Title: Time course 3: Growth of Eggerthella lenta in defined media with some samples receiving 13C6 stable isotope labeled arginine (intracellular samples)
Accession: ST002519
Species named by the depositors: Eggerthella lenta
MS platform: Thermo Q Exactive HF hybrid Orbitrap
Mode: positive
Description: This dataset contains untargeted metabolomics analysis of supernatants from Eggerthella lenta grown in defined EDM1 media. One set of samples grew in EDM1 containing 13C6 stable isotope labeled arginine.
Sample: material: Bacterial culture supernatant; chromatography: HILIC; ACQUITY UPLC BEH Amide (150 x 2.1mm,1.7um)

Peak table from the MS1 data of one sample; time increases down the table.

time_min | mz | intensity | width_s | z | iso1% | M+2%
1.06 | 357.3113 | 2.8e5 | 2 | - | - | -
1.06 | 115.9642 | 2.6e5 | 7 | - | - | -
1.06 | 314.0145 | 2.5e5 | 9 | - | - | -
1.06 | 126.9677 | 2.4e5 | 4 | - | - | -
1.06 | 357.8236 | 2.4e5 | 5 | - | - | -
1.06 | 362.8027 | 2.1e5 | 6 | - | - | -
1.06 | 304.9027 | 2.0e5 | 2 | - | - | -
1.06 | 410.8034 | 1.8e5 | 5 | - | - | -
1.06 | 101.0791 | 1.8e5 | 240 | - | - | -
1.06 | 116.9518 | 1.5e5 | 7 | - | - | -
1.06 | 236.0739 | 1.0e5 | 4 | - | - | -
1.06 | 293.8826 | 1.0e5 | 10 | - | - | -
1.07 | 96.9720 | 4.3e5 | 21 | - | - | -
1.07 | 240.0694 | 2.6e5 | 2 | - | - | -
1.07 | 214.9717 | 2.0e5 | 16 | - | - | -
1.07 | 240.1959 | 1.5e5 | 3 | - | - | -
1.07 | 233.9151 | 1.4e5 | 3 | - | - | -
1.07 | 314.8502 | 1.2e5 | 8 | - | - | -
1.07 | 273.2537 | 7.4e5 | 3 | - | - | -
1.07 | 214.0346 | 5.5e5 | 9 | - | - | -
1.07 | 147.9522 | 1.8e5 | 16 | - | - | -
1.08 | 413.3737 | 1.3e5 | 2 | - | - | -
1.09 | 214.1090 | 5.6e5 | 8 | - | - | -
1.09 | 182.9947 | 4.3e5 | 3 | - | - | -
1.09 | 214.1802 | 4.1e5 | 4 | - | - | -
1.09 | 96.9610 | 3.9e5 | 24 | - | - | -
1.09 | 160.9729 | 2.8e5 | 9 | - | - | -
1.09 | 214.1251 | 1.8e5 | 6 | - | - | -
1.09 | 104.0707 | 1.3e5 | 8 | - | - | -
1.09 | 449.8145 | 9.4e4 | 5 | - | - | -
1.10 | 100.9321 | 7.4e5 | 14 | - | - | -
1.10 | 372.3477 | 4.6e5 | 3 | - | - | -
1.10 | 111.9685 | 4.2e5 | 25 | - | - | -
1.10 | 98.9721 | 3.7e5 | 20 | - | - | -
1.10 | 200.1643 | 2.9e5 | 5 | - | - | -
1.10 | 259.2384 | 2.6e5 | 2 | - | - | -
1.10 | 89.9400 | 2.0e5 | 25 | - | - | -
1.10 | 99.0135 | 1.6e5 | 5 | - | - | -
1.10 | 128.1071 | 1.6e5 | 4 | - | - | -
1.10 | 78.0422 | 1.2e5 | 8 | - | - | -
